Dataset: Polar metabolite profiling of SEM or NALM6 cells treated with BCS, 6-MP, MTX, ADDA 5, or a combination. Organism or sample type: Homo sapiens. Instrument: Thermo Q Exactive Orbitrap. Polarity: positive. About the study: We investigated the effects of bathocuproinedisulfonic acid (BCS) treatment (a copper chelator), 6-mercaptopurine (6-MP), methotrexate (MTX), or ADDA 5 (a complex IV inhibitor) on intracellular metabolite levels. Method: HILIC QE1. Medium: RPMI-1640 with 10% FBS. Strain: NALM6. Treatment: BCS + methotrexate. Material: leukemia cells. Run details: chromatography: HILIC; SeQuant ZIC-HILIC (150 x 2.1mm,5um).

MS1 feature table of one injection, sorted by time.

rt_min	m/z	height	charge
9.23	137.065	1.2e5	-
9.23	411.124	1.0e5	-
9.26	428.083	5.5e5	-
9.26	218.065	4.5e5	-
9.26	446.094	4.4e5	-
9.26	235.092	2.9e5	-
9.26	358.097	2.6e5	-
9.26	340.087	2.4e5	-
9.26	252.071	2.3e5	-
9.26	200.055	1.9e5	-
9.26	215.066	1.7e5	-
9.26	240.050	1.7e5	-
9.26	301.066	1.5e5	-
9.26	345.056	1.5e5	-
9.26	408.113	1.4e5	-
9.26	150.127	1.1e5	-
9.26	95.060	9.1e4	-
9.26	433.331	8.8e4	-
9.29	236.076	4.5e5	-
9.29	178.050	3.9e5	-
9.29	420.098	2.5e5	-
9.29	113.042	2.0e5	-
9.29	365.069	2.0e5	-
9.29	462.054	1.5e5	-
9.29	141.018	1.4e5	-
9.29	445.097	1.2e5	-
9.29	170.044	1.2e5	-
9.29	246.060	1.1e5	-
9.29	356.167	1.1e5	-
9.29	190.107	9.5e4	-
9.29	215.055	8.5e4	-
9.29	344.059	7.5e4	-
9.31	231.097	7.5e5	-
9.31	277.139	6.7e5	-
9.31	124.082	6.6e5	-
9.31	433.039	1.3e5	-
9.31	314.050	1.1e5	-
9.31	317.097	1.0e5	-
9.34	390.064	5.0e5	-
9.34	324.092	3.5e5	-
9.34	386.119	3.0e5	-
9.34	173.055	2.6e5	-
9.34	254.086	1.9e5	-
9.34	410.073	1.6e5	-
9.34	451.049	1.1e5	-
9.34	170.081	8.5e4	-
9.34	326.107	8.0e4	-
9.37	174.039	6.4e5	-
9.37	230.065	5.7e5	-
9.37	177.087	5.6e5	-
9.37	354.102	5.3e5	-
9.37	407.043	4.8e5	-
9.37	368.082	4.4e5	-
9.37	221.076	4.1e5	-
9.37	177.065	3.4e5	-
9.37	264.071	3.2e5	-
9.37	233.026	3.1e5	-
9.37	208.045	2.7e5	-
9.37	113.023	2.6e5	-
9.37	215.102	1.9e5	-
9.37	262.103	1.7e5	-
9.37	415.119	1.5e5	-
9.37	421.108	1.2e5	-
9.37	252.107	1.1e5	-
9.37	286.055	1.0e5	-
9.37	304.048	9.9e4	-
9.37	316.065	8.0e4	-
9.37	135.055	6.8e4	-
9.37	388.086	6.5e4	-
9.39	296.097	7.6e5	-
9.39	329.061	7.2e5	-
9.39	332.061	5.4e5	-
9.39	351.043	3.5e5	-
9.39	285.071	3.0e5	-
9.39	164.055	2.9e5	-
9.39	224.055	2.8e5	-
9.39	384.077	2.5e5	-
9.39	251.087	2.3e5	-
9.39	224.076	2.3e5	-
9.39	366.066	2.1e5	-
9.39	225.039	1.9e5	-
9.39	182.044	1.4e5	-
9.39	289.055	1.1e5	-
9.39	214.118	1.1e5	-
9.39	300.070	8.1e4	-
9.42	371.036	5.1e5	-
9.42	158.044	5.1e5	-
9.42	174.997	1.8e5	-
9.42	757.088	1.7e5	-
9.42	305.050	1.6e5	-
9.42	449.090	1.3e5	-
9.42	171.040	1.3e5	-
9.42	243.049	1.2e5	-
9.42	113.034	1.1e5	-
9.42	169.060	9.4e4	-
9.42	144.029	9.1e4	-
9.42	205.060	8.6e4	-
9.45	168.029	4.3e5	-
9.45	367.098	3.8e5	-
9.45	206.066	3.2e5	-
9.45	363.054	1.8e5	-
9.45	356.129	1.7e5	-
9.45	361.086	1.6e5	-
9.45	142.026	1.5e5	-
9.45	365.118	1.5e5	-
9.45	451.119	1.5e5	-
9.45	249.119	1.5e5	-
9.45	210.039	1.1e5	-
9.45	147.028	8.5e4	-
9.48	213.048	4.7e5	-
9.48	197.092	3.9e5	-
9.48	236.124	3.7e5	-
9.48	186.062	3.5e5	-
9.48	242.065	3.3e5	-
9.48	186.039	1.8e5	-
9.48	355.097	1.5e5	-
9.48	335.108	1.5e5	-
9.48	350.119	1.5e5	-
9.48	444.078	1.4e5	-
9.48	442.085	1.4e5	-
9.48	194.044	1.2e5	-
9.48	102.091	1.2e5	-
9.48	277.066	1.2e5	-
9.48	226.055	1.1e5	-
9.48	426.068	1.1e5	-
9.48	423.124	9.2e4	-
9.48	122.071	9.2e4	-
9.48	424.108	8.5e4	-
9.48	226.071	7.3e4	-
9.48	381.113	6.8e4	-
9.50	231.011	6.1e5	-
9.50	314.074	6.0e5	-
9.50	141.040	3.4e5	-
9.50	168.069	8.2e4	-
9.50	364.087	7.8e4	-
9.53	288.071	2.7e5	-
9.53	118.065	7.0e4	-
9.56	337.087	7.6e5	1
9.56	209.003	2.5e5	-
9.56	448.120	2.0e5	-
9.56	97.028	1.0e5	-
9.56	253.008	1.0e5	-
9.56	381.171	8.5e4	-
9.58	234.108	8.5e5	-
9.58	244.045	2.8e5	-
9.58	140.034	2.1e5	-
9.58	324.059	1.2e5	-
9.58	218.077	1.1e5	-
9.58	492.007	1.0e5	-
9.58	146.980	1.0e5	-
9.58	201.050	8.9e4	-
9.58	607.100	8.9e4	-
9.58	208.060	7.4e4	-
9.61	531.157	1.4e5	-
9.64	484.096	7.9e5	1
9.64	243.026	2.0e5	-
9.66	371.129	2.0e5	-
9.66	481.129	7.0e4	-
9.69	386.095	2.3e5	-
9.69	283.018	2.2e5	-
9.69	357.055	2.0e5	-
9.69	310.076	2.0e5	-
9.69	306.082	1.7e5	-
9.69	332.108	1.5e5	-
9.69	503.230	8.8e4	-
9.69	220.092	7.4e4	-
9.69	130.061	5.5e4	-
9.72	339.103	6.3e5	1
9.72	319.077	4.8e5	-
9.72	364.098	3.7e5	-
9.72	172.024	3.5e5	-
9.72	396.199	1.6e5	-
9.72	722.509	1.3e5	-
9.72	461.206	1.2e5	-
9.72	419.081	8.5e4	-
9.72	181.990	6.8e4	-
9.72	198.149	6.5e4	-
9.72	152.082	5.3e4	-
9.74	295.077	2.4e5	-
9.74	444.379	2.0e5	-
9.74	280.066	1.9e5	-
9.74	282.132	1.0e5	-
9.74	292.066	9.9e4	-
9.74	353.107	9.7e4	-
9.74	412.389	9.0e4	-
9.74	112.075	8.9e4	-
9.74	178.159	8.4e4	-
9.74	142.061	7.9e4	-
9.74	133.079	7.4e4	-
9.74	227.066	6.5e4	-
9.74	229.199	6.2e4	-
9.77	383.119	1.0e5	-
9.77	197.103	9.1e4	-
9.77	393.290	8.7e4	-
9.80	595.202	1.1e5	-
9.80	150.997	1.1e5	-
9.80	119.081	9.6e4	-
9.80	761.587	8.7e4	-
9.80	394.097	8.5e4	-
9.80	221.055	7.7e4	-
9.80	183.040	7.0e4	-
9.80	786.599	6.1e4	-
9.83	430.109	1.8e5	-
9.83	230.113	1.4e5	-
9.83	250.055	1.2e5	-
9.83	447.067	1.0e5	-
9.83	342.043	7.1e4	-
9.83	415.008	6.6e4	-
9.83	176.082	6.1e4	-
9.85	273.037	3.5e5	-
9.85	206.113	1.8e5	-
9.85	385.027	1.4e5	-
9.85	307.077	1.1e5	-
9.85	313.029	1.0e5	-
9.85	289.066	8.9e4	-
9.85	358.124	8.4e4	-
9.85	222.097	8.2e4	-
9.85	449.104	7.9e4	-
9.85	478.062	7.0e4	-
9.85	152.047	6.3e4	-
9.85	234.076	6.1e4	-
9.85	100.039	6.0e4	-
9.85	89.071	5.9e4	-
9.85	396.113	5.2e4	-
9.88	489.084	6.5e5	1
9.88	519.260	1.6e5	-
9.88	228.050	1.6e5	-
9.88	467.101	1.3e5	-
9.88	124.051	1.2e5	-
9.88	391.036	8.7e4	-
9.88	205.060	8.0e4	-
9.88	436.222	7.7e4	-
9.88	548.228	7.6e4	-
9.88	158.165	7.3e4	-
9.88	433.108	7.0e4	-
9.88	363.103	6.5e4	-
9.88	176.139	6.4e4	-
9.91	484.129	3.5e5	1
9.91	346.088	1.8e5	-
9.91	377.082	1.6e5	-
9.91	599.996	9.5e4	-
9.91	389.129	8.4e4	-
9.91	323.080	8.0e4	-
9.91	354.227	7.6e4	-
9.91	237.196	5.4e4	-
9.93	428.384	1.0e5	-
9.93	376.134	8.3e4	-
9.96	362.069	2.9e5	-
9.96	449.090	7.2e4	-
9.99	410.373	9.7e4	-
9.99	161.055	8.9e4	-
10.02	125.084	8.0e5	-
10.02	598.000	5.9e5	1
10.02	318.092	1.9e5	-
10.02	408.113	9.1e4	-
10.02	288.082	9.1e4	-
10.02	406.097	8.6e4	-
10.02	378.169	8.4e4	-
10.02	287.063	7.2e4	-
10.02	141.029	6.9e4	-
10.02	238.090	6.0e4	-
10.04	313.066	9.1e5	1
10.04	346.124	5.9e5	1
10.04	261.071	5.7e5	-
10.04	389.080	5.2e5	-
10.04	349.087	4.4e5	-
10.04	391.098	4.2e5	1
10.04	331.077	4.1e5	-
10.04	252.993	2.9e5	-
10.04	229.045	2.4e5	-
10.04	437.091	1.9e5	-
10.04	282.082	1.5e5	-
10.04	366.103	1.4e5	-
10.04	243.061	7.8e4	-
10.04	222.060	6.6e4	-
10.04	160.097	6.3e4	-
10.04	161.082	5.6e4	-
10.07	274.055	1.7e5	-
10.07	786.599	5.9e4	-
10.10	304.066	4.4e5	1
10.10	376.098	8.3e4	-
10.10	214.180	5.2e4	-
10.12	125.084	8.3e5	-
10.12	308.097	3.3e5	-
10.12	303.047	2.4e5	-
10.12	252.071	1.3e5	-
10.12	246.060	8.7e4	-
10.12	288.071	7.3e4	-
10.12	197.055	6.0e4	-
10.12	175.071	5.7e4	-
10.12	441.066	5.4e4	-
10.15	737.993	3.9e5	1
10.15	405.009	3.5e5	-
10.15	334.076	2.7e5	-
10.15	442.063	2.5e5	-
10.15	277.066	2.3e5	-
10.15	336.103	1.8e5	-
10.15	563.922	1.7e5	-
10.15	226.055	1.7e5	-
10.15	584.088	1.5e5	-
10.15	165.051	1.2e5	-
10.15	422.035	1.1e5	-
10.15	530.989	8.0e4	-
10.15	330.045	7.8e4	-
10.15	567.968	7.6e4	-
10.15	337.031	7.5e4	-
10.15	447.018	7.4e4	-
10.15	364.087	5.8e4	-
10.15	415.172	5.7e4	-
10.15	411.124	5.4e4	-
10.18	231.011	2.9e5	-
10.18	180.050	8.5e4	-
10.18	216.018	7.9e4	-
10.18	454.997	7.7e4	-
10.18	545.958	7.3e4	-
10.18	627.948	7.3e4	-
10.18	200.040	7.0e4	-
10.18	479.114	6.8e4	-
10.18	525.029	6.6e4	-
10.18	537.191	6.1e4	-
10.18	461.103	5.9e4	-
10.18	143.081	5.3e4	-
10.20	291.129	8.9e5	1
10.20	348.092	5.5e4	-
10.20	72.044	4.7e4	-
10.23	570.998	6.6e5	1
10.23	333.092	3.3e5	-
10.23	407.129	9.3e4	-
10.23	123.091	6.5e4	-
10.23	192.086	5.1e4	-
10.26	529.985	6.9e5	-
10.26	529.970	5.9e5	1
10.26	137.065	2.1e5	-
10.26	589.009	1.7e5	-
10.26	317.061	1.7e5	-
10.26	561.921	1.4e5	-
10.26	180.044	1.4e5	-
10.26	602.948	1.3e5	-
10.26	523.997	8.1e4	-
10.26	547.151	7.9e4	-
10.26	565.918	7.3e4	-
10.26	376.087	7.0e4	-
10.26	311.054	7.0e4	-
10.26	123.100	6.8e4	-
10.26	268.066	6.3e4	-
10.26	137.059	6.1e4	-
10.26	163.071	6.0e4	-
10.26	160.108	5.1e4	-
10.26	312.126	4.9e4	-
10.26	404.120	4.8e4	-
10.26	188.055	4.6e4	-
10.28	364.065	4.1e5	-
10.28	335.071	1.7e5	-
10.28	450.018	9.7e4	-
10.28	355.098	7.8e4	-
10.28	151.096	5.8e4	-
10.31	152.056	1.1e5	-
10.34	100.082	6.1e4	-
10.36	116.034	2.2e5	-
10.36	353.093	1.3e5	-
10.36	308.063	1.1e5	-
10.36	746.098	1.1e5	-
10.39	88.039	4.3e5	-
10.39	706.015	1.7e5	-
10.39	429.039	1.2e5	-
10.39	569.009	1.1e5	-
10.39	403.145	9.8e4	-
10.39	131.045	9.7e4	-
10.39	74.023	9.3e4	-
10.39	243.073	7.9e4	-
10.39	164.055	7.7e4	-
10.39	334.087	7.6e4	-
10.39	272.076	7.0e4	-
10.39	333.057	6.6e4	-
10.39	283.018	6.5e4	-
10.39	200.066	6.1e4	-
10.39	141.029	6.0e4	-
10.39	106.050	5.6e4	-
10.39	305.097	5.4e4	-
10.39	521.196	5.3e4	-
10.39	289.055	4.4e4	-
10.42	221.014	1.6e5	-
10.42	251.087	1.5e5	-
10.42	359.069	1.4e5	-
10.42	212.066	8.3e4	-
10.42	375.075	7.4e4	-
10.42	302.247	5.6e4	-
10.45	247.056	5.4e5	-
10.45	391.043	2.7e5	-
10.45	215.006	9.0e4	-
10.45	382.109	6.9e4	-
10.45	342.081	5.4e4	-
10.45	278.121	4.5e4	-
10.45	100.076	4.3e4	-
10.47	375.114	8.1e5	1
10.50	307.065	9.3e4	-
10.53	388.048	6.4e4	-
10.55	277.103	5.6e5	-
10.55	365.069	1.9e5	-
10.55	470.080	1.4e5	-
